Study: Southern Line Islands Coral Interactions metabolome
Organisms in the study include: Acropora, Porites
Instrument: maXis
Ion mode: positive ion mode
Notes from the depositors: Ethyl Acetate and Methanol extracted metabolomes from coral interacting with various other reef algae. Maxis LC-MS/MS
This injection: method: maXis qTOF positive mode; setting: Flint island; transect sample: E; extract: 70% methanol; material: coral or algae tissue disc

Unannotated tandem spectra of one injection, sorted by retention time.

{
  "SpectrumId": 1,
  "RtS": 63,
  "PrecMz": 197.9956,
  "ions": [[174.9741, 79], [158.9636, 67], [156.9619, 100], [138.9528, 75], [136.9323, 41], [128.9609, 35], [125.0048, 39], [120.9533, 57], [116.9328, 68], [75.0657, 44]]
}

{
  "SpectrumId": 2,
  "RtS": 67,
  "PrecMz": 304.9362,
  "ions": [[290.9053, 50], [276.1475, 44], [269.8992, 39], [263.9015, 100], [261.9091, 45], [258.9286, 43], [251.9339, 48], [221.9975, 36], [148.0778, 36], [101.0640, 50]]
}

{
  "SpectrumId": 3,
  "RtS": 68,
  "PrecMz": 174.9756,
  "ions": [[174.9732, 75], [157.9692, 46], [156.9601, 55], [138.9534, 100], [124.9725, 25], [120.9447, 24], [116.9371, 30], [115.9727, 26], [97.9550, 22], [65.0406, 23]]
}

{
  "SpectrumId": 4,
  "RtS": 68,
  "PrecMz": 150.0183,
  "ions": [[134.9413, 29], [116.9306, 100], [106.0665, 61], [100.9540, 21]]
}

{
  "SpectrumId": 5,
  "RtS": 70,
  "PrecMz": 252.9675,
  "ions": [[252.9636, 39], [234.9455, 56], [217.9373, 25], [216.9413, 100], [198.9292, 70], [192.9464, 25], [153.1165, 29], [151.1159, 28], [110.9780, 26], [109.0637, 27]]
}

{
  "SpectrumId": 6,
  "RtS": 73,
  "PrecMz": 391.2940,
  "ions": [[355.8884, 28], [321.8694, 27], [291.9312, 30], [271.1562, 27], [230.9284, 36], [223.8725, 24], [164.9229, 28], [149.0228, 100], [138.9682, 24], [53.9986, 24]]
}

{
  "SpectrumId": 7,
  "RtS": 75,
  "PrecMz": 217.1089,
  "ions": [[189.0542, 51], [186.9230, 31], [182.0195, 53], [177.9397, 63], [174.9742, 100], [158.9761, 44], [138.9612, 42], [137.9238, 36], [136.9392, 40], [134.9482, 54]]
}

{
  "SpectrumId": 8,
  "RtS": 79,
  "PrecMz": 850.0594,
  "ions": [[808.0070, 100], [806.6412, 30], [759.9673, 30], [735.6882, 24], [729.9340, 35], [691.7211, 28], [675.9773, 21], [413.2627, 32], [235.0236, 35], [135.0130, 31]]
}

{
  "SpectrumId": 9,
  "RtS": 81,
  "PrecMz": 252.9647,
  "ions": [[236.9594, 41], [235.9563, 50], [234.9454, 100], [216.9374, 100], [200.9537, 44], [199.9369, 42], [198.9289, 84], [186.9420, 34], [170.9685, 35], [98.9740, 36]]
}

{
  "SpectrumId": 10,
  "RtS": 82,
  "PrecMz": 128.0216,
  "ions": [[116.9283, 100]]
}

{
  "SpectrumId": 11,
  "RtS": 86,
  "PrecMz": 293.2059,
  "ions": [[272.8826, 38], [269.9088, 40], [264.8968, 42], [256.8795, 61], [233.9352, 37], [223.9171, 51], [216.9524, 39], [183.0977, 41], [170.9345, 38], [160.1337, 100]]
}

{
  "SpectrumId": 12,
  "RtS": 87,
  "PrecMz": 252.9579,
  "ions": [[252.9590, 51], [242.9148, 44], [241.9325, 44], [234.9507, 100], [216.9426, 80], [198.9238, 65], [168.9782, 42], [164.8922, 49], [140.9166, 40], [95.9658, 46]]
}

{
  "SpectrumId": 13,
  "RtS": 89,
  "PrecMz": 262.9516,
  "ions": [[244.9380, 100], [240.9987, 35], [236.1478, 34], [198.9164, 25], [196.9347, 27], [186.9231, 34], [184.9717, 28], [180.1421, 40], [146.9587, 36], [134.9413, 32]]
}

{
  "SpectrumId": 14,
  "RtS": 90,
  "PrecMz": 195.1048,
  "ions": [[192.9573, 40], [174.9771, 35], [156.9602, 100], [140.9130, 32], [138.9706, 36], [136.0927, 41], [116.9306, 35], [107.0670, 35], [103.9373, 42], [87.9311, 40]]
}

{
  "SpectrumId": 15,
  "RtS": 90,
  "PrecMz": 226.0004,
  "ions": [[174.9941, 44], [156.9762, 51], [146.9103, 55], [138.9635, 100], [128.9653, 37], [122.9526, 41], [121.9549, 43], [116.9306, 50], [106.9826, 47], [98.9582, 46]]
}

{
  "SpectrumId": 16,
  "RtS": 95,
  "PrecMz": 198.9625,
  "ions": [[192.9989, 33], [174.9731, 100], [157.9602, 32], [156.9633, 36], [126.0238, 31], [122.9492, 35], [120.9513, 49], [114.0071, 36], [106.9963, 54], [101.9483, 29]]
}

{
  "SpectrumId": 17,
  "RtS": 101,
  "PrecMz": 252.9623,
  "ions": [[236.9711, 33], [236.9435, 34], [235.9546, 34], [234.9479, 46], [198.9287, 100], [193.9151, 43], [191.9358, 34], [171.1013, 29], [154.0784, 53], [138.9636, 30]]
}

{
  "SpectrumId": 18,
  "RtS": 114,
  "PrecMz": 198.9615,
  "ions": [[176.9766, 25], [176.0518, 25], [174.9722, 55], [158.9695, 39], [156.9636, 66], [141.9592, 25], [139.9516, 28], [138.9532, 100], [121.1036, 23], [106.9950, 29]]
}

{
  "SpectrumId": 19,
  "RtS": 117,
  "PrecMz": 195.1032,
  "ions": [[181.9229, 40], [156.9633, 100], [153.9475, 29], [152.9515, 31], [141.9071, 32], [138.9491, 86], [136.9276, 34], [132.9787, 38], [123.1006, 33], [94.9605, 30]]
}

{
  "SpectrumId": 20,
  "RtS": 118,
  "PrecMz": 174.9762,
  "ions": [[174.9757, 49], [162.0575, 38], [158.9689, 37], [156.9633, 100], [139.9484, 37], [138.9530, 88], [134.9991, 47], [123.1204, 40], [120.9520, 39], [106.0767, 42]]
}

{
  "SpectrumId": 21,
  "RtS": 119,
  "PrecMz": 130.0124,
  "ions": [[116.9306, 100], [116.3395, 40], [82.4647, 58], [57.7108, 33]]
}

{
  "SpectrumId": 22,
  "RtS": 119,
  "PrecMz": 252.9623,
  "ions": [[236.9518, 84], [217.9476, 41], [217.9241, 42], [216.9340, 43], [215.9044, 39], [198.9299, 100], [183.9499, 41], [176.9720, 38], [174.9839, 37], [172.9456, 44]]
}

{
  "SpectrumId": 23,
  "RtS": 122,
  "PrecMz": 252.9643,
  "ions": [[239.9366, 19], [235.9486, 19], [234.9495, 100], [217.9062, 22], [216.9400, 39], [198.9253, 67], [170.9657, 18], [116.9713, 21], [115.9682, 22], [112.9257, 18]]
}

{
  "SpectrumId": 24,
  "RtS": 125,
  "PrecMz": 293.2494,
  "ions": [[272.9352, 50], [268.9287, 36], [268.8699, 33], [244.9403, 35], [192.9129, 45], [160.1333, 100], [159.1291, 36], [152.9561, 33], [142.1227, 31], [102.0507, 38]]
}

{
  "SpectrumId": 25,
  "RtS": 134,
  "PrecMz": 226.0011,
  "ions": [[182.0277, 46], [174.9892, 51], [166.9510, 46], [164.9281, 54], [157.9690, 100], [148.9584, 45], [134.9483, 49], [120.9512, 73], [117.9768, 43], [104.9615, 45]]
}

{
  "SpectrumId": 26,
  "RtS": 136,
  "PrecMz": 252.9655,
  "ions": [[235.9522, 41], [234.9443, 97], [216.9439, 59], [198.9309, 100], [183.9130, 42], [174.9814, 41], [169.1001, 41], [140.9793, 37], [134.9414, 38], [117.9487, 40]]
}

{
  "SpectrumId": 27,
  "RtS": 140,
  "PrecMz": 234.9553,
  "ions": [[220.9164, 37], [216.9431, 73], [198.9208, 73], [184.9499, 40], [156.9699, 32], [144.9556, 43], [138.9622, 100], [136.9205, 35], [129.9413, 32], [120.9547, 43]]
}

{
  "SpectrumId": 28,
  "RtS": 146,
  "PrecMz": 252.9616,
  "ions": [[242.9152, 31], [235.9431, 42], [234.9536, 100], [222.8942, 29], [216.9467, 70], [198.9256, 59], [179.0434, 35], [156.9701, 25], [130.9303, 25], [118.9625, 28]]
}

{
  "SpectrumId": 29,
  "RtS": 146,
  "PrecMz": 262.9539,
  "ions": [[244.9391, 52], [236.9541, 50], [234.9516, 70], [232.9615, 35], [216.9434, 100], [205.0516, 31], [198.9249, 59], [164.9666, 34], [162.9203, 34], [136.9207, 33]]
}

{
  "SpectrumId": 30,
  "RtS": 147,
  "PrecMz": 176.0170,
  "ions": [[159.9652, 22], [158.9912, 23], [156.9636, 66], [141.9711, 27], [139.9460, 25], [138.9510, 100], [124.9713, 29], [120.9534, 42], [120.9372, 21], [106.9909, 26]]
}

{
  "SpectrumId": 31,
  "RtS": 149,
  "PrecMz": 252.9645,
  "ions": [[252.9617, 45], [234.9519, 78], [200.9236, 47], [198.9213, 100], [190.9939, 39], [152.9563, 42], [140.9816, 40], [137.9215, 38], [134.9501, 41], [121.1058, 42]]
}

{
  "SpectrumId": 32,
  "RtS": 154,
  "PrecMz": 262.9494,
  "ions": [[244.9385, 100], [232.9625, 37], [231.1343, 48], [220.9018, 56], [216.9000, 46], [214.9260, 39], [203.0670, 38], [202.9309, 41], [189.1008, 49], [164.9230, 40]]
}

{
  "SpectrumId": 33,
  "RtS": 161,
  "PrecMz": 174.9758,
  "ions": [[174.9745, 100], [172.9626, 22], [156.9633, 69], [138.9583, 42], [131.9524, 27], [123.9522, 26], [107.0033, 21], [94.9023, 24], [90.9009, 25], [88.9832, 24]]
}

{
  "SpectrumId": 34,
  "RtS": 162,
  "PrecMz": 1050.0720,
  "ions": [[1015.4802, 22], [1012.6345, 9], [944.0976, 37], [944.0085, 41], [855.7594, 26], [801.7082, 12], [779.6975, 29], [344.8838, 14], [129.0508, 100]]
}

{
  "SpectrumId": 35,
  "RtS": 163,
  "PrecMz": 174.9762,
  "ions": [[156.9621, 100], [155.9816, 39], [147.9641, 46], [140.9546, 29], [139.9602, 30], [138.9511, 74], [122.9470, 33], [118.9646, 35], [106.9642, 33], [50.0671, 38]]
}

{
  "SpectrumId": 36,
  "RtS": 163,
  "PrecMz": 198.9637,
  "ions": [[174.9724, 77], [157.9600, 33], [156.9659, 100], [141.9688, 32], [138.9625, 61], [138.9482, 61], [128.9541, 47], [119.8955, 35], [116.9824, 39], [109.0741, 32]]
}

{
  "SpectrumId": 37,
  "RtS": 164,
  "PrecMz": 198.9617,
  "ions": [[174.9739, 60], [173.0437, 33], [157.9654, 29], [156.9662, 100], [141.9498, 33], [140.9580, 41], [138.9535, 54], [134.9413, 79], [130.0072, 29], [120.9526, 54]]
}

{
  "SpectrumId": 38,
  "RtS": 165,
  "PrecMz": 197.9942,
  "ions": [[195.0365, 38], [174.9704, 69], [170.9659, 36], [156.9629, 45], [154.9542, 42], [148.0343, 54], [138.9504, 100], [120.9424, 43], [116.9296, 64], [106.9961, 34]]
}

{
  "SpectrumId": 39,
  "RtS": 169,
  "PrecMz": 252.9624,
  "ions": [[234.9470, 100], [218.9380, 49], [217.9416, 48], [216.9325, 72], [198.9236, 42], [180.9282, 39], [178.9339, 44], [174.9785, 40], [167.9217, 42], [112.9871, 39]]
}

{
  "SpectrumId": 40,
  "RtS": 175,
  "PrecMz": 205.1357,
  "ions": [[168.9237, 39], [156.9729, 100], [148.9507, 48], [142.0657, 41], [138.9669, 58], [138.9282, 37], [130.9732, 35], [125.0958, 41], [121.9767, 35], [116.9347, 37]]
}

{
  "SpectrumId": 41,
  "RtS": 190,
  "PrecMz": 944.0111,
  "ions": [[915.4764, 40], [898.8836, 50], [840.1276, 100], [793.1922, 68], [760.7398, 62], [725.1496, 57], [722.6756, 60], [656.6289, 58], [221.0375, 45], [196.9532, 50]]
}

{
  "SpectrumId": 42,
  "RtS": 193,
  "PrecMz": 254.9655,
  "ions": [[234.9443, 48], [216.9313, 65], [212.9200, 73], [208.9283, 39], [198.9300, 100], [182.9200, 40], [175.9645, 44], [169.0843, 39], [152.9464, 38], [132.9257, 41]]
}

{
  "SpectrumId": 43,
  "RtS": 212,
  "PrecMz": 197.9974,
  "ions": [[175.9830, 44], [156.9635, 67], [149.0359, 43], [140.9610, 66], [139.0386, 47], [138.9543, 100], [136.9787, 42], [122.9481, 77], [120.9533, 40], [106.9929, 49]]
}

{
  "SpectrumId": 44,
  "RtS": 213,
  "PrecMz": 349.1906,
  "ions": [[336.1284, 67], [315.3649, 86], [273.8735, 89], [269.9288, 79], [244.8545, 81], [242.0875, 77], [212.9290, 100], [212.8709, 77], [198.9332, 77], [175.0234, 77]]
}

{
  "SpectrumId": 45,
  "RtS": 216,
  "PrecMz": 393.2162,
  "ions": [[369.3654, 48], [335.0892, 48], [319.3856, 59], [314.8667, 54], [296.9071, 48], [294.9247, 46], [267.9052, 46], [213.1061, 74], [183.1194, 51], [149.0237, 100]]
}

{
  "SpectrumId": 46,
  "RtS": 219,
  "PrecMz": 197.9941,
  "ions": [[174.9720, 100], [173.0041, 22], [154.9812, 23], [148.9775, 22], [140.9601, 29], [138.9591, 37], [136.9786, 22], [136.9483, 27], [122.9525, 30], [120.9548, 26]]
}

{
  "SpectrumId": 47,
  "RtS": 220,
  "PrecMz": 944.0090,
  "ions": [[941.0108, 100], [930.1989, 64], [845.6750, 100], [829.3863, 67], [813.6476, 92], [769.6810, 100], [702.2183, 75], [671.3994, 69], [413.2702, 94], [204.0831, 83]]
}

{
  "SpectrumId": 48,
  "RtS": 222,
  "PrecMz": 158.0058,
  "ions": [[143.9843, 74], [143.0718, 100], [142.9856, 80], [133.9787, 70], [124.9712, 75], [115.9698, 87], [110.9778, 72], [106.9657, 75], [98.0613, 74], [97.9568, 77]]
}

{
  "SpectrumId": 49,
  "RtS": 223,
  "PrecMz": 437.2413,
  "ions": [[437.2357, 100], [370.8658, 28], [366.8523, 52], [360.8615, 32], [336.8362, 32], [284.8671, 40], [262.9890, 28], [235.9700, 26], [218.0414, 34], [164.9253, 27]]
}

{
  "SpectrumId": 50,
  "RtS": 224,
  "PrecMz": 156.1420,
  "ions": [[143.0773, 100], [142.9831, 46], [141.0713, 33], [117.0597, 45], [116.0563, 47], [115.9684, 36], [115.0551, 40], [89.9527, 48], [88.9531, 33], [63.0023, 46]]
}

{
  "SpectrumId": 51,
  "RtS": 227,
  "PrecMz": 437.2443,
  "ions": [[400.9982, 74], [370.8317, 64], [350.8713, 70], [329.8959, 74], [327.1830, 85], [264.8873, 67], [205.0912, 65], [199.1184, 70], [188.0703, 62], [152.0764, 100]]
}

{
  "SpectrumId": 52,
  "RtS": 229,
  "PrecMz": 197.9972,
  "ions": [[174.9734, 43], [158.9635, 44], [157.9728, 46], [156.9661, 45], [139.9544, 44], [138.9581, 100], [121.1015, 40], [116.9823, 45], [116.0370, 49], [112.9449, 45]]
}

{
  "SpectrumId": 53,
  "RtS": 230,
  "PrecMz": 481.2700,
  "ions": [[481.2630, 100], [424.8739, 9], [404.8855, 10], [393.3864, 8], [378.8426, 11], [362.7737, 9], [361.2968, 8], [231.1493, 8], [219.0125, 8], [101.0740, 8]]
}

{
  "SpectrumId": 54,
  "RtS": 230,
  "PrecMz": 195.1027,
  "ions": [[174.9762, 40], [169.0714, 37], [168.0662, 47], [156.9694, 44], [138.9576, 47], [138.9535, 100], [134.9389, 47], [116.9306, 38], [113.9390, 47], [96.9471, 52]]
}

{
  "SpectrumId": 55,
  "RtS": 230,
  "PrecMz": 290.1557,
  "ions": [[249.9288, 43], [236.9527, 48], [230.1608, 50], [217.1139, 52], [212.9114, 53], [210.9123, 50], [195.0920, 45], [179.1071, 39], [160.1338, 100], [148.1214, 46]]
}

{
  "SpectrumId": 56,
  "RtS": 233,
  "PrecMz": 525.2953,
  "ions": [[523.3025, 100], [439.8209, 81], [428.8582, 62], [391.3598, 59], [368.8297, 62], [332.8666, 60], [233.1293, 59], [204.9173, 59], [173.1404, 66], [129.1009, 62]]
}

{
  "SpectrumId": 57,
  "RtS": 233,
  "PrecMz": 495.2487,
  "ions": [[431.2190, 100], [407.3680, 75], [391.1236, 89], [370.3985, 87], [353.1564, 81], [329.8776, 72], [301.8830, 91], [289.2136, 74], [267.1107, 92], [209.1182, 92]]
}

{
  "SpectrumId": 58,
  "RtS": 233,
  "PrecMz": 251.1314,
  "ions": [[242.9176, 65], [234.9525, 43], [230.9313, 50], [216.9366, 100], [212.9200, 51], [208.9369, 68], [198.9133, 39], [183.9038, 48], [156.9798, 76], [150.9738, 47]]
}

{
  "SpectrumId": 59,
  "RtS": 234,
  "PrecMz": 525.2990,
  "ions": [[523.7758, 76], [487.2578, 69], [459.8236, 86], [450.8414, 88], [433.3706, 76], [428.8250, 81], [418.1151, 71], [403.8805, 69], [350.2076, 81], [304.2147, 100]]
}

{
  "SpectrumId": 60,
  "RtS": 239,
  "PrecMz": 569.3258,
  "ions": [[567.3684, 66], [514.8784, 100], [505.7917, 61], [496.9545, 90], [463.4167, 74], [441.4595, 74], [377.4302, 93], [331.1845, 67], [189.0572, 61], [135.0015, 61]]
}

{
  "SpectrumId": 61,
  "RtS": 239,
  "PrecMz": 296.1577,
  "ions": [[251.0568, 48], [238.1156, 42], [207.0142, 51], [206.9426, 46], [192.1842, 44], [185.1181, 100], [180.9419, 40], [180.9151, 40], [165.1353, 55], [157.0599, 39]]
}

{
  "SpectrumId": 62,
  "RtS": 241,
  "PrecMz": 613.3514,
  "ions": [[534.3515, 74], [514.8237, 77], [513.7856, 75], [502.8369, 85], [432.0092, 92], [423.3862, 100], [392.2900, 68], [150.9984, 70], [133.0911, 74], [130.9621, 72]]
}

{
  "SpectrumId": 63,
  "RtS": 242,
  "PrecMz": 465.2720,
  "ions": [[463.2553, 100], [385.4257, 67], [376.8659, 71], [314.8809, 67], [295.2496, 74], [286.8798, 69], [225.1640, 69], [219.0155, 64], [161.1341, 70], [127.0202, 77]]
}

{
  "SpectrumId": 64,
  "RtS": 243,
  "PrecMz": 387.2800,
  "ions": [[381.1358, 12], [329.8780, 11], [292.9185, 11], [285.8674, 14], [257.0203, 13], [215.0920, 12], [206.1328, 17], [205.1304, 100], [179.0885, 12], [178.1197, 21]]
}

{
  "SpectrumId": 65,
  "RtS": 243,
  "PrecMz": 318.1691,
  "ions": [[315.6584, 24], [258.9095, 24], [251.0503, 22], [251.0093, 23], [237.9281, 35], [206.1273, 30], [205.1297, 100], [135.0037, 24], [120.0786, 22], [98.8771, 24]]
}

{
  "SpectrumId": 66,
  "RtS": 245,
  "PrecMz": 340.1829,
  "ions": [[295.1948, 84], [294.1630, 92], [278.8995, 86], [274.1140, 82], [273.9229, 100], [273.1691, 98], [262.1208, 92], [244.8607, 80], [179.1471, 82], [157.0835, 86]]
}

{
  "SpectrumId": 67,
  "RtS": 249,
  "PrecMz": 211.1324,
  "ions": [[194.0843, 100], [186.9585, 61], [182.0760, 74], [176.9773, 79], [168.9240, 60], [158.9712, 61], [157.0548, 60], [155.9543, 66], [131.9296, 74], [119.9631, 59]]
}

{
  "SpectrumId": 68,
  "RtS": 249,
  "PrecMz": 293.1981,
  "ions": [[257.1160, 64], [248.1157, 81], [239.1023, 63], [230.1093, 100], [223.8608, 50], [202.1286, 59], [195.0921, 53], [194.0851, 88], [193.1253, 53], [170.9243, 47]]
}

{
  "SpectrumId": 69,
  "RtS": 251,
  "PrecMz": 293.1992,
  "ions": [[272.0515, 37], [239.1050, 37], [230.1022, 100], [212.0935, 84], [207.1312, 39], [198.0764, 38], [194.0821, 59], [175.1101, 40], [160.1387, 43], [149.0359, 38]]
}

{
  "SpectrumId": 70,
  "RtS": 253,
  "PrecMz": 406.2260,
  "ions": [[403.7040, 83], [403.2112, 76], [388.8519, 81], [380.9566, 90], [362.1710, 86], [358.8606, 100], [341.2376, 79], [339.2259, 76], [266.1617, 88], [190.0268, 91]]
}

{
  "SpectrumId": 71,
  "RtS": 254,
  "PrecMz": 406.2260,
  "ions": [[403.2061, 89], [383.2557, 94], [368.9289, 92], [325.9850, 92], [325.8484, 96], [321.9513, 92], [264.9097, 100], [223.0928, 100], [205.1395, 87], [144.0750, 94]]
}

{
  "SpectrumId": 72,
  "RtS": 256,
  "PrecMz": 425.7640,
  "ions": [[388.7301, 89], [382.8079, 86], [368.3597, 95], [355.1339, 88], [354.8864, 86], [274.1071, 84], [232.1851, 82], [188.1029, 93], [144.0727, 80], [122.0626, 100]]
}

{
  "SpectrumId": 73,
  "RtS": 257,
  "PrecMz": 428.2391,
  "ions": [[428.2339, 100], [426.2327, 46], [401.8434, 34], [384.8200, 32], [370.8315, 35], [324.3343, 32], [185.1367, 33], [155.1003, 45], [124.0784, 35], [102.0688, 37]]
}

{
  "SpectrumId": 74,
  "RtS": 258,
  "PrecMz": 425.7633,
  "ions": [[379.3734, 70], [378.9044, 91], [369.8702, 79], [355.1378, 100], [338.8960, 73], [324.3916, 70], [323.3851, 78], [302.8798, 70], [241.9727, 84], [133.0879, 73]]
}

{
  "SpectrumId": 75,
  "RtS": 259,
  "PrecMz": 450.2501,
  "ions": [[450.2434, 100], [398.1617, 9], [355.6708, 9], [352.3792, 9], [351.3264, 8], [343.3441, 9], [334.8925, 8], [177.1017, 9], [144.0825, 8], [133.0842, 13]]
}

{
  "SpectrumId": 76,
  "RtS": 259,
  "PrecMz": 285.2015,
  "ions": [[259.2105, 41], [244.8887, 36], [240.1728, 100], [239.9955, 43], [226.9324, 47], [221.1266, 36], [214.9375, 40], [210.9789, 48], [185.1124, 39], [162.1132, 40]]
}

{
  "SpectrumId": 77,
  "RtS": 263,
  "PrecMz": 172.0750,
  "ions": [[165.0250, 27], [156.9695, 45], [139.0526, 27], [138.9470, 24], [136.0125, 4], [134.9442, 100], [124.9935, 31], [117.9290, 22], [116.9322, 48], [111.0156, 30]]
}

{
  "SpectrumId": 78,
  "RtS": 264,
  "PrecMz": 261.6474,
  "ions": [[244.9389, 80], [236.9464, 83], [235.1331, 73], [234.9439, 75], [223.9469, 69], [221.0198, 75], [206.0527, 73], [205.1310, 100], [193.0594, 69], [192.1066, 97]]
}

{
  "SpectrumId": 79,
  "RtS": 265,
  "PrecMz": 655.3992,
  "ions": [[653.3642, 62], [634.6064, 96], [616.7148, 89], [542.9241, 60], [491.4011, 57], [470.7713, 74], [439.1784, 75], [287.1325, 60], [285.1394, 100], [203.0583, 55]]
}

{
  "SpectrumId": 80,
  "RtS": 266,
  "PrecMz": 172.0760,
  "ions": [[162.9074, 39], [156.9625, 33], [154.0191, 35], [152.9539, 39], [151.0131, 33], [127.9413, 19], [120.0830, 33], [116.9309, 100], [114.0518, 33], [100.9520, 32]]
}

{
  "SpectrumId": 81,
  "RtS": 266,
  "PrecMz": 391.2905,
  "ions": [[358.9666, 41], [329.1952, 37], [296.9312, 42], [271.0941, 39], [270.9107, 42], [269.8569, 35], [265.0462, 38], [253.1011, 40], [191.9386, 36], [149.0227, 100]]
}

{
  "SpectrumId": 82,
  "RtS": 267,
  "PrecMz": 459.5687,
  "ions": [[457.2540, 49], [375.2137, 39], [279.0123, 40], [245.0505, 38], [237.1327, 100], [233.0534, 39], [209.1420, 52], [127.0827, 38], [113.1268, 38], [103.0383, 38]]
}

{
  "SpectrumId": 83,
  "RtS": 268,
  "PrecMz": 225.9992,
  "ions": [[224.1242, 78], [174.9864, 45], [157.9813, 43], [156.9736, 43], [150.0923, 100], [139.9648, 54], [131.0007, 46], [128.9698, 61], [122.9655, 42], [119.9106, 43]]
}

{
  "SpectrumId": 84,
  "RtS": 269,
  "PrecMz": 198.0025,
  "ions": [[175.9750, 34], [174.9722, 100], [167.0742, 33], [158.9675, 58], [157.9622, 38], [148.9630, 32], [140.9620, 62], [139.9706, 38], [138.9503, 31], [134.9966, 32]]
}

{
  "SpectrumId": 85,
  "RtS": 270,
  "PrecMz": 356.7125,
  "ions": [[342.2461, 42], [331.8546, 44], [318.8986, 43], [312.8886, 45], [300.2775, 100], [299.1990, 46], [299.1404, 45], [283.8740, 42], [270.9729, 48], [156.1432, 57]]
}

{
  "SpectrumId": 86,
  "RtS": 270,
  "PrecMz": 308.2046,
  "ions": [[265.9282, 16], [257.9656, 14], [249.1178, 18], [222.9238, 14], [218.8653, 14], [211.1276, 23], [210.1296, 100], [198.9276, 16], [197.1239, 16], [161.1063, 14]]
}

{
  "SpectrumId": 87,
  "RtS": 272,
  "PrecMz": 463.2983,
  "ions": [[435.7614, 38], [412.2812, 57], [366.8721, 37], [337.2900, 40], [337.2533, 100], [319.2479, 66], [252.1680, 42], [227.1443, 56], [200.1676, 32], [186.1131, 36]]
}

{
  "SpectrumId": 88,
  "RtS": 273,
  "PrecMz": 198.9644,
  "ions": [[193.1288, 33], [176.9830, 33], [174.9770, 90], [169.9733, 38], [168.9602, 38], [143.0593, 43], [140.9225, 33], [138.9504, 100], [126.9594, 35], [110.0093, 32]]
}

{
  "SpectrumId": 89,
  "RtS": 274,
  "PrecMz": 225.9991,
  "ions": [[197.9771, 60], [188.9968, 60], [185.9637, 45], [184.9720, 100], [183.9796, 45], [145.9614, 44], [138.9644, 41], [114.9568, 41], [113.9625, 62], [101.9529, 63]]
}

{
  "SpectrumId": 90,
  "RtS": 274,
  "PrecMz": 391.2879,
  "ions": [[389.2492, 100], [373.8197, 19], [328.8990, 18], [325.1595, 21], [247.1426, 17], [235.0205, 17], [215.1273, 19], [205.1398, 19], [149.0246, 34], [141.1541, 24]]
}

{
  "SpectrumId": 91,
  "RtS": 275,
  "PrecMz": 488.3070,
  "ions": [[470.2923, 79], [446.9202, 76], [414.2744, 93], [382.9638, 79], [368.8948, 83], [356.8502, 91], [352.3677, 100], [323.1454, 72], [314.8947, 72], [254.1088, 81]]
}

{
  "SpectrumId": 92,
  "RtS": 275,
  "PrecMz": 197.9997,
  "ions": [[176.9827, 50], [174.9771, 46], [158.9732, 30], [157.9739, 31], [156.9636, 100], [142.0232, 31], [138.9490, 63], [125.0514, 32], [120.9569, 48], [102.9737, 24]]
}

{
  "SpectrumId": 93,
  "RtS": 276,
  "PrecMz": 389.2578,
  "ions": [[359.6911, 40], [264.9167, 43], [253.1043, 39], [230.9317, 39], [205.0914, 37], [184.0661, 41], [177.0912, 50], [152.9515, 37], [149.0230, 100], [133.0820, 40]]
}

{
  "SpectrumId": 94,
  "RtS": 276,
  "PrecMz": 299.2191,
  "ions": [[299.2161, 100], [276.9089, 45], [260.9214, 41], [239.0438, 48], [226.1627, 41], [185.1152, 73], [181.0891, 39], [144.9102, 45], [137.9379, 40], [98.1226, 47]]
}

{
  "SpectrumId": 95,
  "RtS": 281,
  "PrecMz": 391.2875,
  "ions": [[389.2915, 42], [389.2399, 40], [320.8738, 34], [296.0021, 37], [254.8802, 42], [228.0523, 34], [187.1515, 34], [149.0245, 100], [121.0313, 38], [119.0882, 36]]
}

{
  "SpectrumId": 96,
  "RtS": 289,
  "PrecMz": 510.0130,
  "ions": [[474.2803, 80], [452.2291, 76], [433.8270, 90], [401.6920, 82], [396.8323, 100], [306.1795, 90], [305.1391, 82], [237.1029, 80], [232.9046, 94], [115.0443, 94]]
}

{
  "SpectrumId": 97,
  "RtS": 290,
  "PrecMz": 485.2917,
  "ions": [[430.4138, 80], [430.2968, 59], [429.8978, 70], [413.2842, 100], [412.2807, 91], [397.0663, 58], [371.0388, 68], [337.2516, 75], [186.1184, 64], [113.0168, 54]]
}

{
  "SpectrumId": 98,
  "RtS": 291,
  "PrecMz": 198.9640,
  "ions": [[174.9781, 79], [171.1012, 29], [158.9704, 30], [156.9708, 51], [147.9373, 28], [140.9649, 32], [138.9621, 100], [122.9503, 27], [120.9545, 45], [99.0057, 27]]
}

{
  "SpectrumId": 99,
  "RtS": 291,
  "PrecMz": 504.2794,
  "ions": [[483.6711, 90], [479.2448, 82], [478.2630, 100], [459.2778, 86], [435.0215, 90], [430.8101, 82], [412.2634, 90], [308.1502, 76], [277.1438, 84], [112.0729, 86]]
}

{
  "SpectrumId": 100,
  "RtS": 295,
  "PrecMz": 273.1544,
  "ions": [[254.1282, 71], [245.1257, 67], [244.1358, 78], [242.0381, 66], [216.9478, 100], [203.0841, 64], [174.2240, 70], [135.9884, 74], [109.1011, 82], [107.0859, 70]]
}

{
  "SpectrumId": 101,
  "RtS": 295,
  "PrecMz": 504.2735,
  "ions": [[504.2660, 100], [476.9415, 18], [459.0056, 20], [416.3760, 22], [414.0279, 27], [403.4175, 19], [334.7763, 17], [299.9053, 23], [277.2105, 21], [257.9530, 18]]
}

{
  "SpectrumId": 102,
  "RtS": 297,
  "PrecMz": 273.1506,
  "ions": [[235.1347, 87], [227.1365, 67], [222.1311, 100], [213.1324, 60], [190.0874, 68], [183.1087, 61], [181.0944, 60], [175.0735, 65], [125.1005, 76], [117.0232, 65]]
}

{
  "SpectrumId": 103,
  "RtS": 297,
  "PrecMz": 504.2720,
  "ions": [[504.2646, 100], [450.2424, 20], [415.8161, 24], [405.1702, 24], [397.3641, 21], [364.7935, 29], [343.0420, 24], [319.1476, 20], [297.1405, 23], [161.0609, 24]]
}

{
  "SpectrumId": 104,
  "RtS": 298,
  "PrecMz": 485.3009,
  "ions": [[467.8781, 45], [430.3392, 52], [430.2906, 51], [414.2824, 46], [413.2945, 90], [412.2811, 100], [408.1236, 46], [337.2508, 46], [301.8347, 50], [175.1075, 44]]
}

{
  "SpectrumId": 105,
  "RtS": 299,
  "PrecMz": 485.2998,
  "ions": [[476.5623, 34], [470.2874, 45], [448.3016, 34], [438.8611, 34], [430.2912, 62], [428.3017, 43], [412.2865, 100], [364.0177, 39], [337.2533, 34], [190.1227, 37]]
}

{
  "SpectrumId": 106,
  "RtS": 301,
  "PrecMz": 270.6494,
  "ions": [[245.0847, 79], [244.1321, 100], [240.1833, 71], [222.1366, 73], [216.0972, 82], [206.1270, 75], [193.0898, 89], [168.0841, 93], [156.0211, 73], [107.0875, 86]]
}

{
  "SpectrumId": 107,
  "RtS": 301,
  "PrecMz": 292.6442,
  "ions": [[289.9146, 100], [257.1539, 83], [252.9202, 80], [244.1310, 97], [241.1219, 73], [235.1422, 78], [158.9333, 73], [140.1056, 86], [131.0872, 72], [121.1035, 83]]
}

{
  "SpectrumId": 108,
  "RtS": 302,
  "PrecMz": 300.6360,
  "ions": [[296.8763, 79], [270.9270, 86], [255.1843, 95], [253.1398, 90], [244.1294, 79], [238.1583, 78], [222.1399, 100], [191.0682, 78], [186.1266, 78], [107.0877, 84]]
}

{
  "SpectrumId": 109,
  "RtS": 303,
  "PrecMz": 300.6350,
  "ions": [[263.1154, 89], [261.8997, 74], [234.9504, 79], [231.0133, 74], [222.1341, 95], [212.9232, 100], [194.0123, 92], [192.0876, 76], [186.1321, 73], [182.1163, 82]]
}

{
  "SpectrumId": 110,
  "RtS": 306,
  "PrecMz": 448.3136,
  "ions": [[383.9734, 58], [337.2517, 64], [310.8990, 61], [301.8659, 60], [295.7010, 67], [239.1914, 77], [213.1689, 91], [209.1267, 72], [145.0994, 100], [105.0726, 60]]
}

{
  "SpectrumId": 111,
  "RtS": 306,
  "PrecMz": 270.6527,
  "ions": [[244.1293, 51], [235.1291, 74], [234.7889, 59], [231.1037, 57], [226.9324, 49], [214.9258, 49], [211.1523, 54], [193.0956, 54], [145.0994, 56], [105.0747, 100]]
}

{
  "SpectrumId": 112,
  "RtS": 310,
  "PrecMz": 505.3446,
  "ions": [[488.3156, 87], [486.2427, 91], [436.2638, 65], [420.8345, 70], [412.2838, 100], [407.0229, 68], [387.2290, 74], [279.1155, 65], [268.8637, 67], [177.1335, 90]]
}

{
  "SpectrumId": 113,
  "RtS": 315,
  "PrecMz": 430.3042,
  "ions": [[337.2495, 71], [319.2373, 92], [229.1565, 67], [227.1468, 76], [213.1605, 92], [209.1333, 81], [199.1528, 100], [185.0988, 93], [145.1090, 81], [140.1438, 65]]
}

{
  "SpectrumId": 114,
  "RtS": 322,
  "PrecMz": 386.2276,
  "ions": [[301.9179, 34], [255.1189, 36], [238.1030, 31], [237.1001, 34], [225.1401, 34], [219.0887, 100], [204.9488, 32], [201.0804, 50], [183.0736, 57], [172.0737, 31]]
}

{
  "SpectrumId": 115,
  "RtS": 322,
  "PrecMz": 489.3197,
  "ions": [[489.3127, 49], [447.8761, 44], [368.8951, 59], [350.8661, 44], [313.1491, 40], [250.1814, 46], [237.1090, 44], [219.0921, 100], [212.9754, 41], [183.0692, 61]]
}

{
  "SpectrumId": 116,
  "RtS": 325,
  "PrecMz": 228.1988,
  "ions": [[171.1044, 100], [156.9749, 34], [156.0863, 22], [148.9631, 18], [138.9681, 18], [125.0759, 20], [122.0715, 18], [120.9508, 20], [101.9463, 18], [97.0588, 20]]
}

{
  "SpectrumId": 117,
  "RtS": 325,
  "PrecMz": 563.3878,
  "ions": [[549.2078, 100], [508.4893, 60], [486.1213, 62], [389.2173, 62], [263.1636, 68], [249.1774, 74], [184.0714, 85], [165.0993, 62], [148.0706, 74], [140.1415, 72]]
}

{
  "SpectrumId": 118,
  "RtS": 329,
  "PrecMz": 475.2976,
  "ions": [[429.2789, 100], [419.2399, 34], [345.9382, 44], [329.1158, 32], [327.6731, 32], [276.2668, 35], [250.1825, 61], [185.1072, 34], [136.0882, 36], [117.0728, 31]]
}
